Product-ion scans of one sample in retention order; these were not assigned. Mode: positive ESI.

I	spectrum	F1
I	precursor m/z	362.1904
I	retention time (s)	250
#mass, I
359.677, 44
362.190, 100

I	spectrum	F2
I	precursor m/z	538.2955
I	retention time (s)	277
#mass, I
133.087, 10
535.788, 11
538.293, 100

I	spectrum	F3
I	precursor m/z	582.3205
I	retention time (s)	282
#mass, I
133.083, 6
582.321, 100

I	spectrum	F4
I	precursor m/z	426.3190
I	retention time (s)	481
#mass, I
307.260, 3
322.312, 5
332.093, 3
426.317, 100

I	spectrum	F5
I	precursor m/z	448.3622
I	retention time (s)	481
#mass, I
254.247, 100
255.249, 17
365.146, 6
383.155, 7
419.181, 5

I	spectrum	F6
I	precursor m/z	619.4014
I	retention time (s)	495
#mass, I
617.412, 5
619.403, 100

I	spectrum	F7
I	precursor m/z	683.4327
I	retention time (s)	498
#mass, I
605.413, 5
683.435, 100

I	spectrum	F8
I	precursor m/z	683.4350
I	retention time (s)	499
#mass, I
605.414, 4
683.434, 100

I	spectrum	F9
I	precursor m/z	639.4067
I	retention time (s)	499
#mass, I
639.408, 100

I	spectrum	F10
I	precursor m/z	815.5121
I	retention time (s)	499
#mass, I
292.236, 5
815.511, 100

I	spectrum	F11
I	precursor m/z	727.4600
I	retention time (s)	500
#mass, I
247.205, 1
727.459, 100

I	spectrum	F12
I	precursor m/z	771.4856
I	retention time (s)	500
#mass, I
771.487, 100

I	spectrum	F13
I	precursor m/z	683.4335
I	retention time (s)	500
#mass, I
597.323, 1
683.434, 100

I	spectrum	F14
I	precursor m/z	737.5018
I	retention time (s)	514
#mass, I
737.502, 100

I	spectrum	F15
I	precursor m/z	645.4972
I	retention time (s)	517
#mass, I
113.135, 12
117.094, 15
133.087, 94
169.194, 15
175.097, 13
177.112, 100
178.116, 17
213.219, 24
214.223, 13
221.137, 15
257.246, 21
258.249, 15
301.272, 18
415.239, 12
459.283, 17
627.464, 30
628.465, 15
645.497, 16

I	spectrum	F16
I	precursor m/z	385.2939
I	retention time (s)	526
#mass, I
283.262, 1
297.278, 15
298.281, 3
385.293, 100

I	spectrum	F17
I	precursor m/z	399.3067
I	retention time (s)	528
#mass, I
309.277, 4
310.281, 2
311.294, 100
312.297, 20
313.297, 1
399.306, 14

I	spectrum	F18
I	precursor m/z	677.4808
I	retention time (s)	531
#mass, I
677.481, 100

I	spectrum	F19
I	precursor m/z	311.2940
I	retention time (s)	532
#mass, I
311.293, 100

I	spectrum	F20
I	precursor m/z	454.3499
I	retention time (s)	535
#mass, I
311.296, 4
454.350, 100

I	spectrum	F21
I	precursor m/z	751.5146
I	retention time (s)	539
#mass, I
751.515, 100

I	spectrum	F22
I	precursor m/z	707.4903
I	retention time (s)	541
#mass, I
177.113, 1
707.491, 100

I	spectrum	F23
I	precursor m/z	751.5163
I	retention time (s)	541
#mass, I
751.517, 100

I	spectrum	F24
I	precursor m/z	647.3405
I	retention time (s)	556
#mass, I
527.391, 4
567.375, 3
647.341, 100

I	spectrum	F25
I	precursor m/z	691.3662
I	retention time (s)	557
#mass, I
571.419, 5
691.366, 100

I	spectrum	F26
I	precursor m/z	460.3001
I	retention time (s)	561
#mass, I
133.085, 9
457.804, 8
460.300, 100

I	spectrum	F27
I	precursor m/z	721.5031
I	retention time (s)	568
#mass, I
721.503, 100

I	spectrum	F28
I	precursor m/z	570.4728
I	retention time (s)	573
#mass, I
97.101, 1
125.096, 2
215.128, 78
216.131, 11
311.294, 100
312.297, 20
313.301, 3
570.473, 26

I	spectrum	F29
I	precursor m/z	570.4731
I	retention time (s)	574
#mass, I
107.086, 1
125.095, 2
213.113, 1
215.128, 80
216.131, 11
217.132, 1
311.294, 100
312.296, 24
313.300, 3
570.471, 25

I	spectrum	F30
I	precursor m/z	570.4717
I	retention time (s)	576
#mass, I
133.086, 3
215.128, 91
216.131, 14
311.294, 100
312.297, 29
313.296, 5
356.344, 2
568.459, 2
570.473, 25

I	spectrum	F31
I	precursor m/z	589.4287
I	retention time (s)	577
#mass, I
283.267, 2
589.429, 100

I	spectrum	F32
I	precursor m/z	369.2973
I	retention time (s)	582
#mass, I
106.087, 13
283.263, 13
310.312, 4
311.294, 21
354.338, 9
369.297, 100

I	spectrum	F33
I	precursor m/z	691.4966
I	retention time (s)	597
#mass, I
691.497, 100

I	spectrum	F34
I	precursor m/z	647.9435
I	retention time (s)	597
#mass, I
133.085, 100
144.076, 59
166.093, 87
177.108, 49
210.121, 48
333.184, 51
377.213, 43

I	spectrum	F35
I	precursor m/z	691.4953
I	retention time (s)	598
#mass, I
177.111, 2
691.497, 100

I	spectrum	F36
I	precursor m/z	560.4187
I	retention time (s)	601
#mass, I
559.417, 100
560.419, 38

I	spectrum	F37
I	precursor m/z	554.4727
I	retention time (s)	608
#mass, I
109.101, 1
133.085, 3
177.109, 3
199.133, 65
200.137, 13
311.294, 100
312.297, 24
313.303, 5
327.203, 2
554.475, 24

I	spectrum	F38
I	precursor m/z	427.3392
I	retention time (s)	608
#mass, I
339.327, 22
340.330, 4
427.339, 100

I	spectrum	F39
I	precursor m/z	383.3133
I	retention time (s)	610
#mass, I
214.252, 4
338.383, 5
368.388, 12
383.313, 100

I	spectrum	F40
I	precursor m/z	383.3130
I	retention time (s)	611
#mass, I
214.254, 1
368.384, 2
383.313, 100

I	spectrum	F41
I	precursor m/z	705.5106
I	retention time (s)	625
#mass, I
133.088, 2
705.510, 100

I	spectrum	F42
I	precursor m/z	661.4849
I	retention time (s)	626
#mass, I
661.486, 100

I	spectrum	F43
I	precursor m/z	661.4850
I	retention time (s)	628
#mass, I
661.485, 100

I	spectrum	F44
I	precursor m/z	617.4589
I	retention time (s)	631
#mass, I
617.459, 100

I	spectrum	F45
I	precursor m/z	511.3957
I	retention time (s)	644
#mass, I
185.151, 7
283.261, 5
511.396, 100

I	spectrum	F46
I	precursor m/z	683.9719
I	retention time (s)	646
#mass, I
102.067, 30
133.085, 100
144.076, 86
166.088, 64
177.111, 66
178.111, 28
188.104, 30
199.093, 29
210.113, 35
221.134, 28
289.163, 28
377.212, 71
499.363, 33
507.274, 29

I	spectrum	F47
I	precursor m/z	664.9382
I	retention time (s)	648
#mass, I
133.084, 6
144.077, 8
166.091, 3
188.103, 5
221.137, 3
333.185, 5
377.209, 4
664.938, 100

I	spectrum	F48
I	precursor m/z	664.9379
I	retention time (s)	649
#mass, I
133.084, 8
144.077, 7
166.089, 5
177.111, 6
664.938, 100

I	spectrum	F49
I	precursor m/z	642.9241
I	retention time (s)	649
#mass, I
133.087, 8
144.073, 5
165.052, 4
177.112, 7
188.103, 4
377.216, 5
642.923, 100

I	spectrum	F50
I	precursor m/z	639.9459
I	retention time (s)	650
#mass, I
133.086, 98
144.078, 40
166.091, 50
177.112, 100
210.117, 21
221.138, 32
305.158, 25
333.189, 41
377.216, 40
421.243, 35
471.332, 23
499.361, 26
613.343, 25

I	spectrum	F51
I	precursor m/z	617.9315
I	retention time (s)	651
#mass, I
102.069, 18
133.086, 60
144.077, 39
166.089, 80
175.096, 23
177.112, 100
178.115, 23
188.104, 55
232.128, 27
333.184, 41
375.209, 21
377.215, 20
419.212, 28
421.235, 21
457.314, 21
465.266, 20
613.342, 18
615.448, 77

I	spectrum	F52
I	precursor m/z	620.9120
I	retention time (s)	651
#mass, I
133.086, 9
144.077, 7
166.091, 8
177.110, 6
188.100, 7
333.191, 3
377.214, 8
419.221, 3
421.243, 5
465.263, 4
513.371, 3
569.305, 3
613.337, 5
620.912, 100

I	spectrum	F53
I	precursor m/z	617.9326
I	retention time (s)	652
#mass, I
102.066, 34
133.086, 100
144.077, 84
166.090, 66
177.112, 88
188.102, 38
210.112, 18
221.139, 33
333.183, 20
377.209, 54
419.224, 18
421.234, 33
515.353, 18
525.285, 16
543.383, 16
569.319, 29
613.334, 19
615.441, 61

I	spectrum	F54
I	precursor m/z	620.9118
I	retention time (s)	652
#mass, I
133.087, 8
144.076, 8
166.088, 3
177.110, 8
188.105, 4
221.134, 4
377.213, 5
421.236, 3
613.323, 3
620.912, 100

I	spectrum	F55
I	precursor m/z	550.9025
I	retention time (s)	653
#mass, I
115.113, 39
173.155, 100
429.281, 37

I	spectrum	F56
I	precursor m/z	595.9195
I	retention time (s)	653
#mass, I
133.086, 100
144.076, 37
155.100, 15
166.089, 19
177.112, 96
188.105, 39
199.125, 15
210.114, 14
221.139, 24
241.181, 18
287.143, 17
289.155, 16
331.175, 17
333.187, 48
377.212, 29
422.239, 14
507.276, 15
569.308, 14

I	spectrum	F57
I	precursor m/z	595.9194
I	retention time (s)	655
#mass, I
102.065, 27
117.090, 30
133.085, 98
144.076, 54
166.089, 65
177.112, 100
188.096, 30
221.135, 29
241.179, 32
265.163, 24
377.214, 37
421.248, 31
485.337, 27

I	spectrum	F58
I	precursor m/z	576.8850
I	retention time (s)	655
#mass, I
133.087, 6
144.075, 12
177.110, 12
210.111, 5
221.140, 7
421.236, 5
576.885, 100

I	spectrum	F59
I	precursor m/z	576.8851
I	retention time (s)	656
#mass, I
102.069, 7
133.086, 9
144.075, 15
166.090, 14
177.111, 7
377.215, 9
471.332, 6
576.886, 100

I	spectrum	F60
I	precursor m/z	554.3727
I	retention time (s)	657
#mass, I
133.084, 4
144.075, 11
166.083, 5
177.112, 5
331.174, 4
333.185, 4
377.210, 7
485.346, 6
554.370, 100

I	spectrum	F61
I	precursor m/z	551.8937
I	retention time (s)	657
#mass, I
133.084, 100
144.078, 80
166.090, 34
177.112, 51
188.106, 23
377.212, 25
485.347, 25

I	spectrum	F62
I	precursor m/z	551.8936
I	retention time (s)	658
#mass, I
102.067, 29
133.085, 87
144.076, 100
166.089, 49
177.113, 48
178.113, 29
188.099, 34
199.094, 33
221.136, 22
253.286, 24
333.185, 34
334.189, 28
377.211, 47
419.222, 26
515.358, 23
525.290, 33

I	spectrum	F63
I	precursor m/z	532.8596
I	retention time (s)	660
#mass, I
133.084, 9
144.077, 11
166.091, 5
177.114, 12
188.102, 5
377.215, 5
525.294, 6
532.858, 100

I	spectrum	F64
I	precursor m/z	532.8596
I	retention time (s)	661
#mass, I
133.086, 11
144.075, 10
166.087, 7
525.286, 9
530.382, 10
532.859, 100

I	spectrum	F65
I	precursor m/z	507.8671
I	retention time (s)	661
#mass, I
117.094, 32
133.087, 59
144.076, 71
177.113, 100
333.179, 39
377.215, 50
419.230, 46
421.228, 31
437.236, 37
481.263, 39

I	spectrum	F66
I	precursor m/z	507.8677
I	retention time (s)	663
#mass, I
133.087, 100
144.076, 65
166.086, 33
177.110, 64
333.189, 43
377.213, 50
419.219, 33
471.326, 43
481.256, 32
482.270, 28

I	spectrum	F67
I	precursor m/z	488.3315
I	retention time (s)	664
#mass, I
117.092, 9
133.088, 10
144.076, 15
421.257, 10
481.266, 14
488.330, 100

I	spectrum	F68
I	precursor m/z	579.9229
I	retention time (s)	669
#mass, I
115.111, 100
173.154, 91
429.283, 79

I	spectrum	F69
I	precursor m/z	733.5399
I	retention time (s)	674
#mass, I
133.084, 3
733.542, 100

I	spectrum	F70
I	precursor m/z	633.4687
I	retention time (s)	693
#mass, I
155.067, 5
515.385, 8
633.469, 100

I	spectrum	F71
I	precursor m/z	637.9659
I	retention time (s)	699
#mass, I
115.114, 63
173.154, 90
634.469, 100
635.466, 82

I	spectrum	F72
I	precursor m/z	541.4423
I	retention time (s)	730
#mass, I
538.576, 2
541.442, 100

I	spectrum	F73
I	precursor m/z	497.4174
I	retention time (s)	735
#mass, I
311.294, 25
312.298, 9
497.419, 100

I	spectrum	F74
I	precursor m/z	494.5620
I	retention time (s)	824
#mass, I
270.313, 4
271.308, 3
492.551, 6
494.563, 100

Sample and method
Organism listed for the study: Homo sapiens
Mass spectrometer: maXis
Material: child mattress dust
Health: no asthma
Title: Mattress Dust
Accession: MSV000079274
